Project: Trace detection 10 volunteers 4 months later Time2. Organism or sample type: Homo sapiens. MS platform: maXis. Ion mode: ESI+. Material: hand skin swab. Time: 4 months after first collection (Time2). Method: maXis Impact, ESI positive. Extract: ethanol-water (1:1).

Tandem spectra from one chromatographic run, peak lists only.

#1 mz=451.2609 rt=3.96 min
(451.266 999)
(449.241 450)
(449.298 316)
(433.249 212)
(415.212 183)
(393.221 181)
(335.184 153)
(432.237 134)
(162.065 122)
(174.103 119)
(255.072 119)
(139.112 117)
(197.059 117)
(356.105 117)
(429.165 117)
(159.094 111)
(163.080 111)
(225.111 111)
(121.036 109)
(123.074 108)
(187.083 108)
(221.134 104)
(251.157 104)
(136.044 101)
(139.045 101)
(151.069 101)
(167.105 101)
(168.102 101)

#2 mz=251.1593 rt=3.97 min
(251.161 999)
(247.063 153)
(125.094 149)
(238.111 135)
(240.062 135)
(155.051 127)
(123.112 121)
(218.111 121)
(194.048 119)
(133.096 117)
(169.118 117)
(220.105 117)
(97.062 115)
(147.113 115)
(224.101 113)
(127.072 111)
(235.165 111)
(235.205 107)
(189.158 103)
(152.111 101)
(113.057 99)
(181.046 91)
(232.169 89)
(239.106 87)
(115.083 81)
(117.088 81)
(177.125 81)
(229.897 81)

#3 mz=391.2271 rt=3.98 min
(373.222 999)
(231.120 400)
(203.124 341)
(157.086 316)
(262.119 312)
(355.209 280)
(217.150 264)
(227.130 260)
(389.204 230)
(189.111 228)
(374.244 199)
(315.892 194)
(245.137 190)
(318.195 170)
(336.215 165)
(271.180 151)
(246.148 142)
(341.134 142)
(354.226 142)
(224.086 138)
(272.046 138)
(359.078 136)
(374.272 136)
(85.026 133)
(167.105 133)
(234.120 133)
(209.140 131)
(336.248 131)

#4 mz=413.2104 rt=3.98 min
(413.211 999)
(411.228 181)
(251.165 177)
(375.213 140)
(245.129 137)
(258.085 130)
(227.126 124)
(219.103 122)
(137.061 120)
(121.111 119)
(263.116 116)
(395.241 114)
(209.080 111)
(317.124 109)
(96.056 107)
(263.158 107)
(341.219 104)
(123.114 101)
(342.175 101)
(361.235 101)
(187.105 99)
(109.037 98)
(337.000 96)
(93.066 94)
(101.019 94)
(175.073 94)
(304.144 93)
(183.103 91)

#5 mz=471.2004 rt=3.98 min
(309.150 999)
(310.151 477)
(162.067 241)
(185.101 206)
(469.224 195)
(161.065 188)
(259.122 145)
(349.183 134)
(173.088 131)
(146.091 127)
(166.083 127)
(309.199 127)
(216.111 125)
(172.081 121)
(295.075 121)
(261.144 120)
(453.216 118)
(309.229 116)
(193.095 114)
(191.070 110)
(266.160 110)
(275.088 110)
(117.058 109)
(213.096 109)
(441.159 109)
(145.100 107)
(205.059 107)
(261.111 107)

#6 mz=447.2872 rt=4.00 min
(447.293 999)
(445.239 48)
(445.251 48)
(445.222 42)
(144.075 41)
(423.187 37)
(210.034 34)
(93.066 33)
(95.048 33)
(266.111 33)
(228.174 32)
(314.348 32)
(148.051 32)
(161.053 32)
(431.228 32)
(161.096 31)
(215.120 31)
(337.070 30)
(433.078 30)
(166.088 30)
(263.123 30)
(445.181 30)
(232.175 29)
(348.251 29)
(385.150 29)
(193.125 29)
(208.100 29)
(392.221 28)

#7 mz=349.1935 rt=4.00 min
(347.187 999)
(281.128 964)
(101.057 928)
(178.048 821)
(338.090 809)
(163.113 774)
(261.077 761)
(290.092 761)
(334.331 761)
(211.064 750)
(234.123 738)
(190.100 726)
(275.074 678)
(123.074 654)
(313.205 654)
(256.113 642)
(284.146 642)
(328.153 642)
(331.187 642)
(127.108 631)
(151.116 631)
(178.093 619)
(326.089 619)
(333.225 619)
(229.089 595)
(115.092 583)
(271.170 583)
(305.132 583)

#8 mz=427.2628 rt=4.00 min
(427.264 999)
(425.218 394)
(411.284 158)
(239.124 129)
(117.090 119)
(201.131 114)
(409.171 104)
(386.113 92)
(291.120 85)
(227.187 79)
(214.150 77)
(242.175 77)
(278.093 77)
(348.180 76)
(425.313 75)
(291.062 74)
(313.198 74)
(137.058 73)
(203.114 73)
(165.089 72)
(251.133 72)
(395.148 72)
(218.153 70)
(401.120 70)
(115.075 69)
(183.146 69)
(242.110 69)
(241.102 68)

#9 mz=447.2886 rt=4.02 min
(447.293 999)
(445.254 105)
(445.725 96)
(261.102 95)
(231.057 92)
(360.086 87)
(218.095 85)
(125.092 84)
(153.045 83)
(205.036 80)
(206.101 80)
(153.093 76)
(139.074 73)
(445.217 73)
(299.216 72)
(196.091 71)
(203.128 71)
(251.162 70)
(339.203 70)
(399.101 69)
(150.102 67)
(299.151 67)
(211.105 66)
(212.049 65)
(249.153 65)
(419.110 65)
(165.135 64)
(181.051 64)

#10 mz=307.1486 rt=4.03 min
(307.151 999)
(305.163 295)
(151.035 218)
(173.138 212)
(251.143 209)
(287.234 203)
(289.181 203)
(144.068 195)
(99.046 192)
(299.134 192)
(187.167 189)
(289.141 189)
(243.149 180)
(263.245 180)
(261.106 174)
(97.061 171)
(169.074 171)
(291.252 168)
(203.117 165)
(249.143 165)
(251.203 165)
(95.052 162)
(169.048 162)
(125.103 159)
(193.128 159)
(219.085 156)
(229.161 156)
(273.179 156)

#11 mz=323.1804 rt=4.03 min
(323.182 999)
(321.171 751)
(268.062 556)
(212.063 541)
(221.078 511)
(246.222 503)
(201.105 443)
(226.958 428)
(263.163 413)
(119.080 406)
(122.072 398)
(302.036 390)
(223.097 383)
(183.103 376)
(125.096 368)
(186.069 368)
(192.879 353)
(137.098 346)
(321.116 346)
(159.112 338)
(243.137 338)
(261.118 338)
(135.036 330)
(211.125 330)
(261.073 323)
(271.175 323)
(299.182 323)
(300.115 323)

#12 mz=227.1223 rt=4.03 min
(227.121 999)
(209.117 372)
(206.093 308)
(152.081 285)
(184.985 273)
(177.070 258)
(217.099 258)
(169.019 243)
(215.092 243)
(127.975 235)
(179.963 224)
(182.153 216)
(153.087 213)
(201.094 213)
(113.055 209)
(181.957 209)
(169.103 205)
(190.095 205)
(223.104 205)
(143.052 198)
(90.974 194)
(115.960 194)
(97.987 190)
(221.025 190)
(139.119 186)
(151.116 179)
(209.987 179)
(133.103 175)

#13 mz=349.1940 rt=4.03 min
(349.199 999)
(101.059 99)
(95.052 93)
(283.134 88)
(98.107 72)
(189.084 71)
(149.111 69)
(163.075 69)
(176.080 69)
(239.162 69)
(339.178 69)
(319.136 67)
(223.136 64)
(347.190 64)
(125.058 63)
(181.123 63)
(291.116 62)
(295.192 61)
(209.114 60)
(345.108 60)
(161.060 59)
(235.075 59)
(148.990 58)
(179.011 58)
(215.120 58)
(236.740 58)
(157.115 56)
(179.112 56)

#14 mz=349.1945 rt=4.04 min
(349.196 999)
(211.131 137)
(347.175 132)
(133.105 107)
(188.154 102)
(135.075 97)
(226.128 97)
(252.169 97)
(262.106 96)
(333.215 94)
(293.179 90)
(95.056 89)
(249.248 89)
(191.117 86)
(109.100 84)
(146.089 84)
(83.054 80)
(322.137 80)
(151.148 79)
(197.075 79)
(246.022 79)
(319.136 79)
(107.051 77)
(115.070 77)
(189.095 77)
(235.129 77)
(163.105 76)
(175.118 76)

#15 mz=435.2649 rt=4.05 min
(435.271 999)
(433.257 217)
(335.177 153)
(433.210 149)
(417.220 131)
(134.076 103)
(182.062 100)
(261.106 91)
(352.120 91)
(193.156 89)
(144.078 87)
(193.083 85)
(238.156 85)
(97.098 83)
(124.052 83)
(235.132 83)
(150.066 82)
(287.092 82)
(231.142 81)
(329.097 81)
(417.136 81)
(137.056 79)
(147.079 78)
(149.063 78)
(213.038 78)
(401.275 78)
(415.247 77)
(419.279 77)

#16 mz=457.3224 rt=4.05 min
(457.326 999)
(252.196 813)
(439.315 656)
(440.335 534)
(270.200 504)
(253.193 441)
(421.317 353)
(124.081 343)
(182.121 328)
(251.203 328)
(269.219 328)
(424.215 328)
(307.092 323)
(323.130 318)
(100.112 309)
(417.250 309)
(295.068 294)
(455.171 289)
(179.037 284)
(205.102 279)
(298.126 279)
(317.123 279)
(413.980 279)
(442.267 279)
(155.108 274)
(163.070 274)
(275.140 274)
(133.098 269)

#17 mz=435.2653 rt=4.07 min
(435.271 999)
(433.248 271)
(266.124 168)
(417.249 158)
(427.176 158)
(309.122 153)
(184.109 147)
(215.100 145)
(319.152 139)
(171.104 135)
(291.130 135)
(284.139 133)
(294.187 133)
(311.050 133)
(256.087 131)
(374.727 131)
(390.319 131)
(395.119 131)
(147.053 129)
(227.060 129)
(233.104 129)
(283.084 129)
(231.103 126)
(371.099 124)
(400.936 124)
(123.119 120)
(236.140 120)
(257.095 120)

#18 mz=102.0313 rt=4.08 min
(88.022 999)
(79.016 761)
(97.027 380)
(84.960 189)
(91.027 169)
(100.033 118)
(82.019 110)
(81.974 94)
(91.044 92)
(100.077 63)
(79.915 53)
(79.074 28)
(90.926 20)
(97.099 18)

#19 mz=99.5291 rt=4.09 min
(93.936 999)
(97.028 868)
(79.992 828)
(88.021 631)

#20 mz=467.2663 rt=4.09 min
(467.272 999)
(465.272 248)
(139.045 192)
(162.065 190)
(171.101 186)
(305.119 183)
(431.239 183)
(449.257 181)
(181.097 145)
(261.108 142)
(97.104 140)
(182.062 133)
(207.127 128)
(250.163 128)
(423.252 124)
(326.158 121)
(428.234 117)
(296.092 115)
(303.910 112)
(283.094 110)
(313.110 110)
(387.110 110)
(95.056 108)
(99.080 106)
(102.065 106)
(347.167 106)
(211.137 105)
(216.035 105)

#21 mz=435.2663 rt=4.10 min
(435.271 999)
(433.253 315)
(335.184 168)
(245.129 155)
(249.150 153)
(426.140 149)
(307.156 147)
(173.085 145)
(349.173 143)
(291.161 141)
(375.683 136)
(245.227 134)
(380.175 134)
(420.187 134)
(432.817 134)
(319.162 130)
(334.117 130)
(153.087 128)
(177.056 128)
(253.049 128)
(199.070 126)
(342.231 126)
(394.107 126)
(213.111 124)
(243.050 121)
(265.138 121)
(344.196 121)
(417.245 121)

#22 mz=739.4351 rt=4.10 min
(739.442 999)
(737.421 105)
(737.564 80)
(737.080 76)
(277.814 75)
(302.115 71)
(716.221 71)
(737.282 71)
(331.139 70)
(360.154 68)
(573.794 67)
(699.637 66)
(672.897 65)
(737.004 65)
(221.119 64)
(375.193 63)
(541.848 63)
(301.099 62)
(215.141 61)
(307.058 61)
(579.266 61)
(612.336 61)
(702.366 61)
(528.107 60)
(565.202 59)
(737.750 59)
(229.119 58)
(523.179 58)

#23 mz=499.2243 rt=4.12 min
(261.108 999)
(497.252 122)
(179.067 113)
(262.112 113)
(277.155 113)
(317.177 105)
(492.575 99)
(484.266 92)
(267.125 91)
(387.223 91)
(184.082 88)
(246.169 88)
(165.074 84)
(296.160 82)
(477.176 82)
(181.055 80)
(369.215 80)
(125.099 79)
(227.090 79)
(320.104 79)
(465.166 79)
(145.061 78)
(167.064 77)
(464.231 77)
(146.087 75)
(211.066 75)
(89.059 74)
(124.081 74)

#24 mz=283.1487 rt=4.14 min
(283.153 999)
(221.157 318)
(249.145 277)
(194.106 220)
(229.146 184)
(94.046 179)
(193.128 177)
(265.118 177)
(250.128 166)
(185.123 164)
(265.140 161)
(101.063 156)
(149.090 154)
(242.284 154)
(231.081 151)
(145.100 149)
(203.147 149)
(261.135 149)
(96.989 146)
(107.082 146)
(253.137 146)
(259.058 143)
(185.052 141)
(195.172 141)
(255.110 141)
(187.012 138)
(247.166 138)
(281.170 136)

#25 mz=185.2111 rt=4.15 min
(185.214 999)
(143.955 277)
(99.060 274)
(162.047 217)
(123.090 203)
(164.061 203)
(142.154 200)
(164.139 200)
(155.055 189)
(126.064 186)
(139.982 164)
(157.999 164)
(105.034 161)
(107.051 161)
(140.998 152)
(172.787 147)
(149.124 144)
(173.075 144)
(143.992 141)
(168.141 141)
(117.960 133)
(99.965 124)
(138.095 121)
(153.092 121)
(162.004 116)
(167.105 116)
(106.901 113)
(155.011 85)

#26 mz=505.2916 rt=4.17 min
(505.295 999)
(261.111 269)
(268.160 223)
(245.135 200)
(503.248 179)
(213.117 147)
(447.283 144)
(262.116 138)
(265.140 130)
(266.172 127)
(501.916 125)
(253.083 118)
(155.098 111)
(247.050 111)
(107.082 110)
(177.112 108)
(181.123 107)
(89.061 105)
(133.082 105)
(214.129 105)
(303.109 104)
(328.141 102)
(191.123 101)
(355.253 101)
(444.241 99)
(198.977 96)
(451.151 96)
(178.096 94)

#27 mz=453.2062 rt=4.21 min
(453.209 999)
(451.263 696)
(433.253 260)
(209.075 178)
(251.130 174)
(110.074 147)
(393.270 147)
(335.176 139)
(435.247 135)
(137.098 133)
(226.125 131)
(122.061 129)
(411.122 127)
(241.096 123)
(125.099 121)
(195.102 121)
(211.171 121)
(235.089 119)
(424.207 119)
(105.098 117)
(169.079 115)
(283.084 113)
(151.038 111)
(211.093 111)
(252.118 111)
(284.062 111)
(387.235 111)
(221.007 109)

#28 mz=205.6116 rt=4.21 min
(194.106 999)
(203.113 244)
(139.064 214)
(181.091 214)
(179.077 211)
(176.090 208)
(185.052 193)
(172.110 187)
(176.041 187)
(185.096 187)
(181.054 178)
(149.085 175)
(164.091 175)
(184.057 172)
(164.055 170)
(112.998 166)
(195.113 166)
(163.105 164)
(158.121 158)
(160.059 158)
(148.056 155)
(171.028 149)
(165.015 140)
(168.931 134)
(153.015 131)
(175.020 131)
(161.028 128)
(174.061 125)

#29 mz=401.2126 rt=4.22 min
(384.247 999)
(349.265 891)
(294.211 838)
(181.054 795)
(366.859 795)
(291.160 741)
(171.101 731)
(189.118 731)
(235.092 709)
(111.082 698)
(118.046 698)
(291.045 698)
(293.082 698)
(347.108 698)
(340.219 688)
(125.095 676)
(193.131 676)
(245.105 676)
(256.208 676)
(399.288 676)
(215.144 666)
(274.085 666)
(373.187 666)
(384.104 666)
(383.196 655)
(399.073 655)
(222.091 644)
(381.257 644)

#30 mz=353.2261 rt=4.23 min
(353.228 999)
(351.214 126)
(127.076 100)
(195.096 71)
(197.106 64)
(301.158 63)
(143.095 61)
(111.083 58)
(121.099 58)
(137.058 58)
(183.073 58)
(227.174 57)
(299.202 57)
(335.142 57)
(131.006 56)
(171.119 56)
(285.100 56)
(308.185 56)
(301.078 55)
(351.161 55)
(233.128 54)
(227.063 52)
(136.925 49)
(289.231 49)
(159.036 48)
(206.126 48)
(127.038 47)
(289.177 47)

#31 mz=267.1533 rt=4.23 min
(155.011 999)
(153.089 880)
(205.099 867)
(183.095 841)
(99.040 828)
(209.195 815)
(129.088 775)
(209.065 749)
(184.882 723)
(165.104 696)
(233.186 696)
(223.071 683)
(238.120 683)
(249.185 657)
(251.158 657)
(93.066 631)
(207.139 618)
(167.105 605)
(251.061 605)
(193.048 591)
(251.196 591)
(232.093 578)
(124.041 565)
(150.100 565)
(221.202 526)
(167.066 500)
(230.948 381)
(152.116 342)

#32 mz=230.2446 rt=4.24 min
(230.247 999)
(201.100 127)
(219.111 116)
(222.092 114)
(97.104 111)
(198.122 98)
(212.085 93)
(199.075 91)
(156.111 88)
(211.134 86)
(143.105 84)
(166.006 79)
(97.987 78)
(220.070 78)
(177.056 74)
(167.095 73)
(193.122 71)
(210.772 71)
(187.933 66)
(177.120 60)
(184.115 58)
(204.046 55)
(172.102 40)
(170.869 26)
(208.169 25)
(137.067 23)

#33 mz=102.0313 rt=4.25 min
(88.022 999)
(79.018 324)
(97.030 179)
(100.032 179)
(97.981 177)
(84.961 165)
(91.023 113)
(87.986 79)

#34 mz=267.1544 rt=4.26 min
(267.156 999)
(234.089 271)
(137.095 255)
(131.090 243)
(207.142 226)
(249.153 222)
(176.030 218)
(247.119 218)
(256.109 218)
(234.120 210)
(111.110 206)
(230.129 206)
(121.100 198)
(213.047 190)
(265.138 190)
(233.122 186)
(83.079 182)
(249.062 182)
(231.140 178)
(251.102 178)
(125.094 170)
(222.150 166)
(262.919 166)
(222.026 158)
(206.129 142)
(247.153 133)
(231.024 121)

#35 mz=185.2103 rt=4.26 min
(97.993 999)
(173.093 928)
(125.984 846)
(84.958 795)
(167.096 673)
(101.949 632)
(100.930 540)
(99.973 520)
(163.968 520)
(174.989 520)
(125.045 500)
(141.001 449)
(121.979 438)
(98.046 418)
(142.000 418)
(170.196 418)
(183.097 418)
(129.833 408)
(141.090 377)
(153.001 377)
(168.110 377)
(153.074 367)
(161.974 296)
(127.973 235)
(151.064 194)
(155.061 184)
(153.018 163)
(152.983 153)

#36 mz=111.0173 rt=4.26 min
(88.021 999)
(100.009 735)
(108.036 623)
(97.026 576)
(109.022 576)
(100.029 559)
(87.007 551)
(106.018 519)
(106.032 519)
(87.911 480)
(79.014 464)
(97.009 431)
(102.041 400)
(82.023 376)
(88.003 296)
(78.872 240)
(109.002 168)
(102.120 104)

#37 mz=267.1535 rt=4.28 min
(267.157 999)
(249.134 334)
(124.119 239)
(168.063 210)
(123.079 206)
(139.074 206)
(247.103 197)
(109.104 193)
(156.061 190)
(127.074 187)
(231.163 180)
(250.141 177)
(250.812 177)
(248.199 170)
(225.178 164)
(226.113 164)
(121.102 160)
(179.147 160)
(239.045 154)
(251.124 154)
(145.097 144)
(149.126 144)
(156.980 141)
(222.174 138)
(135.120 134)
(154.071 134)
(207.073 134)
(167.066 131)

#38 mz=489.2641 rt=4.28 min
(261.113 999)
(175.084 979)
(472.287 769)
(102.065 689)
(276.148 689)
(445.179 669)
(151.113 659)
(338.123 659)
(454.238 649)
(459.726 649)
(453.259 639)
(111.081 629)
(293.130 619)
(247.134 609)
(328.668 609)
(466.158 609)
(215.082 599)
(168.110 589)
(231.124 589)
(308.993 589)
(195.108 579)
(229.079 569)
(129.067 560)
(143.074 560)
(443.226 560)
(181.048 549)
(210.123 549)
(212.142 549)

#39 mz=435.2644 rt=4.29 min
(435.271 999)
(433.262 623)
(433.215 274)
(392.201 229)
(273.147 207)
(123.116 171)
(264.086 160)
(333.164 158)
(219.008 154)
(359.199 151)
(132.060 145)
(180.054 145)
(433.741 142)
(380.066 140)
(231.021 138)
(419.184 136)
(293.131 129)
(182.054 127)
(153.089 125)
(283.151 122)
(405.220 122)
(415.663 122)
(208.065 120)
(235.098 120)
(236.067 120)
(261.173 120)
(277.098 120)
(247.103 118)

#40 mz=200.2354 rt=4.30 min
(200.236 999)
(178.053 131)
(128.029 107)
(176.976 99)
(169.014 97)
(141.933 92)
(177.038 86)
(165.089 83)
(161.093 81)
(150.986 79)
(183.148 75)
(175.015 52)
(181.112 52)

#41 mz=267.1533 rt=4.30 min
(267.156 999)
(239.131 181)
(228.090 162)
(236.090 160)
(185.063 144)
(183.130 140)
(248.133 135)
(157.045 133)
(200.020 130)
(249.178 130)
(189.166 128)
(197.087 128)
(243.096 128)
(95.087 126)
(184.103 126)
(225.091 126)
(187.099 121)
(264.305 121)
(255.120 119)
(86.103 117)
(140.000 117)
(224.124 114)
(233.188 114)
(255.056 114)
(161.131 112)
(231.166 112)
(249.134 112)
(141.086 107)

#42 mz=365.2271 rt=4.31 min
(365.232 999)
(363.210 295)
(349.198 237)
(158.061 182)
(123.118 165)
(139.039 165)
(253.039 162)
(95.046 160)
(82.099 157)
(178.056 155)
(161.061 152)
(251.156 152)
(306.312 152)
(345.145 152)
(307.124 147)
(265.137 145)
(168.076 142)
(319.186 142)
(105.026 140)
(327.067 140)
(330.242 140)
(301.106 137)
(207.082 132)
(251.177 132)
(155.110 130)
(149.131 127)
(178.136 127)
(239.125 127)

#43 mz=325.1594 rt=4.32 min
(323.184 999)
(125.092 833)
(263.161 808)
(254.113 797)
(257.098 773)
(278.109 773)
(139.072 761)
(152.069 749)
(162.062 749)
(247.162 737)
(271.219 737)
(215.114 726)
(211.134 714)
(96.079 690)
(268.268 690)
(151.113 678)
(153.052 678)
(291.191 654)
(105.069 642)
(167.002 642)
(189.136 630)
(249.103 619)
(284.089 619)
(305.202 583)
(137.056 571)
(147.079 559)
(289.143 559)
(252.109 547)

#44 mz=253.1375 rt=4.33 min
(253.140 999)
(223.102 422)
(150.041 358)
(191.087 358)
(227.093 347)
(209.114 326)
(217.195 320)
(167.141 315)
(210.100 305)
(105.075 294)
(157.030 294)
(217.122 278)
(153.050 267)
(121.100 256)
(225.174 256)
(150.981 251)
(172.120 251)
(231.145 246)
(213.055 235)
(245.161 230)
(117.990 219)
(109.101 214)
(180.051 214)
(135.082 182)
(237.202 171)
(149.075 155)
(162.999 155)
(195.091 150)

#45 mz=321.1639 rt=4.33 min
(321.163 999)
(271.065 283)
(211.064 268)
(313.152 245)
(274.220 241)
(278.129 241)
(91.053 237)
(225.079 237)
(190.109 234)
(269.155 226)
(285.140 226)
(284.133 222)
(301.213 214)
(111.081 210)
(207.095 210)
(262.148 207)
(302.177 207)
(227.051 199)
(303.157 199)
(160.115 188)
(151.101 184)
(279.118 184)
(189.127 180)
(305.184 180)
(119.080 172)
(257.024 172)
(319.188 168)
(245.099 165)

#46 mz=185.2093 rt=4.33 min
(185.212 999)
(86.070 727)
(174.097 675)
(143.994 596)
(182.011 543)
(125.986 508)
(161.969 508)
(114.950 500)
(149.029 500)
(171.031 500)
(145.097 464)
(165.076 464)
(121.067 456)
(98.975 430)
(167.136 430)
(143.953 412)
(173.098 403)
(117.015 377)
(96.091 368)
(169.133 368)
(142.988 350)
(167.107 350)
(173.009 350)
(179.973 333)
(166.098 315)
(101.949 307)
(99.969 289)
(127.980 210)

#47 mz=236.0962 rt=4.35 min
(227.058 999)
(97.101 859)
(125.091 440)
(130.048 355)
(96.058 330)
(217.075 330)
(165.063 300)
(211.018 295)
(213.044 285)
(191.081 280)
(115.079 275)
(203.120 275)
(215.030 275)
(217.144 275)
(137.051 270)
(227.123 270)
(215.097 265)
(105.030 260)
(226.086 260)
(126.096 255)
(163.075 255)
(210.052 255)
(115.049 250)
(153.023 245)
(135.078 240)
(107.080 225)
(171.130 225)
(191.029 225)

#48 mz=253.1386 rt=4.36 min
(235.140 999)
(136.023 985)
(175.086 914)
(211.070 886)
(215.097 872)
(143.100 844)
(209.111 844)
(124.106 816)
(234.181 816)
(217.125 760)
(225.073 760)
(195.058 732)
(225.115 732)
(206.119 704)
(115.969 689)
(243.137 689)
(210.120 676)
(221.099 676)
(211.128 619)
(245.061 619)
(237.178 605)
(205.187 577)
(151.973 548)
(161.091 548)
(208.137 548)
(207.135 535)
(219.209 535)
(207.068 507)

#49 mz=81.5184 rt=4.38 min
(79.015 999)
(79.161 549)
(79.922 225)

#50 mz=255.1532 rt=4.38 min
(236.101 999)
(245.102 518)
(245.070 509)
(167.994 368)
(219.126 327)
(137.093 322)
(237.200 322)
(171.104 309)
(97.101 295)
(115.070 295)
(161.096 286)
(205.093 272)
(214.919 272)
(136.130 268)
(195.180 268)
(240.102 259)
(246.063 259)
(204.111 254)
(171.135 245)
(185.134 245)
(249.968 245)
(113.058 241)
(191.139 241)
(190.128 236)
(107.082 232)
(160.988 232)
(237.144 227)
(90.975 223)

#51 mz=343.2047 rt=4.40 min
(341.274 999)
(319.101 972)
(163.079 963)
(236.095 882)
(245.061 783)
(325.241 783)
(327.244 684)
(330.188 639)
(242.104 630)
(92.057 612)
(167.151 612)
(138.060 603)
(84.096 567)
(237.104 567)
(177.091 549)
(205.187 531)
(263.084 531)
(179.101 522)
(335.154 522)
(173.117 513)
(193.119 513)
(314.683 513)
(191.175 495)
(227.129 495)
(313.103 495)
(189.163 486)
(197.047 486)
(277.074 486)
